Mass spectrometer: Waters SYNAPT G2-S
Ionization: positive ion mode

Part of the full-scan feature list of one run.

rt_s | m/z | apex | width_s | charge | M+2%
836 | 234.9433 | 5.1e2 | 51 | - | -
836 | 149.9546 | 5.0e2 | 45 | - | -
836 | 229.8827 | 5.0e2 | 28 | - | -
836 | 363.7900 | 4.9e2 | 25 | - | -
836 | 402.8067 | 4.4e2 | 36 | - | -
836 | 260.8874 | 3.9e2 | 40 | - | -
836 | 189.4302 | 3.5e2 | 23 | - | -
836 | 301.8889 | 2.6e2 | 35 | - | -
836 | 174.1284 | 2.5e2 | 48 | - | -
836 | 226.8933 | 2.1e2 | 25 | - | -
836 | 276.8602 | 1.9e2 | 20 | - | -
839 | 218.8673 | 1.3e3 | 68 | - | -
839 | 201.8876 | 1.3e3 | 76 | - | -
839 | 453.7837 | 1.0e3 | 40 | - | -
839 | 412.7642 | 8.2e2 | 23 | - | -
839 | 237.9410 | 8.0e2 | 40 | - | -
839 | 104.9586 | 5.6e2 | 28 | - | -
839 | 210.4088 | 5.0e2 | 28 | - | -
839 | 151.9459 | 4.0e2 | 32 | - | -
839 | 140.9722 | 3.9e2 | 45 | - | -
839 | 224.9077 | 3.5e2 | 43 | - | -
839 | 201.9069 | 3.5e2 | 25 | - | -
839 | 115.9396 | 3.4e2 | 40 | - | -
839 | 329.8098 | 3.4e2 | 28 | - | -
839 | 160.9651 | 3.3e2 | 41 | - | -
839 | 204.3974 | 3.2e2 | 28 | - | -
839 | 102.4559 | 3.1e2 | 20 | - | -
839 | 152.4484 | 2.8e2 | 32 | - | -
839 | 375.8519 | 2.7e2 | 28 | - | -
839 | 285.8823 | 2.6e2 | 36 | - | -
839 | 253.9089 | 2.3e2 | 28 | - | -
839 | 277.3433 | 2.2e2 | 36 | - | -
844 | 131.9507 | 1.6e3 | 76 | - | -
844 | 191.9328 | 1.5e3 | 36 | - | -
844 | 303.8838 | 1.5e3 | 44 | - | -
844 | 172.8624 | 1.2e3 | 45 | - | -
844 | 110.9610 | 6.8e2 | 33 | - | -
844 | 145.9305 | 6.2e2 | 48 | - | -
844 | 171.4199 | 6.0e2 | 33 | - | -
844 | 219.4139 | 5.5e2 | 25 | - | -
844 | 174.8782 | 5.0e2 | 44 | - | -
844 | 248.8604 | 4.2e2 | 33 | - | -
844 | 339.8300 | 4.0e2 | 41 | - | -
844 | 209.8740 | 3.7e2 | 40 | - | -
844 | 270.8808 | 3.7e2 | 16 | - | -
844 | 189.8651 | 3.5e2 | 36 | - | -
844 | 201.4026 | 3.2e2 | 32 | - | -
844 | 270.9175 | 2.8e2 | 40 | - | -
844 | 323.8349 | 2.6e2 | 40 | - | -
844 | 212.3969 | 2.5e2 | 28 | - | -
844 | 358.7719 | 1.7e2 | 48 | - | -
847 | 239.3545 | 5.9e2 | 16 | - | -
847 | 226.3941 | 5.5e2 | 43 | - | -
847 | 192.9230 | 5.4e2 | 33 | - | -
847 | 127.9723 | 5.0e2 | 33 | - | -
847 | 261.8564 | 3.6e2 | 33 | - | -
847 | 225.8567 | 2.6e2 | 35 | - | -
852 | 206.9488 | 5.9e2 | 64 | - | -
852 | 217.8948 | 4.6e2 | 31 | - | -
852 | 248.3595 | 4.4e2 | 31 | - | -
852 | 396.7885 | 4.1e2 | 49 | - | -
852 | 238.9373 | 3.9e2 | 36 | - | -
852 | 131.9668 | 3.2e2 | 44 | - | -
856 | 251.9024 | 1.0e3 | 31 | - | -
856 | 192.9303 | 9.2e2 | 56 | - | -
856 | 295.8345 | 8.3e2 | 32 | - | -
856 | 219.8985 | 6.8e2 | 51 | - | -
856 | 379.7847 | 5.5e2 | 48 | - | -
856 | 278.3424 | 4.6e2 | 51 | - | -
856 | 255.8820 | 3.9e2 | 33 | - | -
856 | 310.9361 | 3.4e2 | 33 | - | -
856 | 297.8777 | 3.3e2 | 28 | - | -
856 | 216.8714 | 3.2e2 | 20 | - | -
856 | 219.9253 | 3.2e2 | 48 | - | -
856 | 180.4260 | 3.1e2 | 51 | - | -
856 | 116.9272 | 3.0e2 | 32 | - | -
856 | 234.3618 | 2.6e2 | 40 | - | -
856 | 210.9107 | 2.5e2 | 25 | - | -
860 | 209.9458 | 6.4e2 | 36 | - | -
860 | 216.9344 | 4.8e2 | 20 | - | -
860 | 489.7313 | 3.4e2 | 23 | - | -
860 | 179.9386 | 2.6e2 | 40 | - | -
860 | 259.8870 | 2.6e2 | 44 | - | -
860 | 249.3969 | 2.6e2 | 35 | - | -
860 | 198.9031 | 1.9e2 | 51 | - | -
860 | 440.8213 | 1.7e2 | 28 | - | -
864 | 375.8478 | 2.7e2 | 20 | - | -
864 | 177.1274 | 1.8e2 | 16 | - | -
864 | 140.9607 | 1.5e2 | 20 | - | -
867 | 328.8746 | 2.6e2 | 44 | - | -
867 | 132.9044 | 2.3e2 | 41 | - | -
867 | 266.8791 | 1.4e2 | 28 | - | -
872 | 392.8209 | 2.2e2 | 28 | - | -
875 | 317.8525 | 2.0e2 | 25 | - | -
875 | 274.8593 | 1.4e2 | 25 | - | -
880 | 211.9283 | 3.7e2 | 56 | - | -
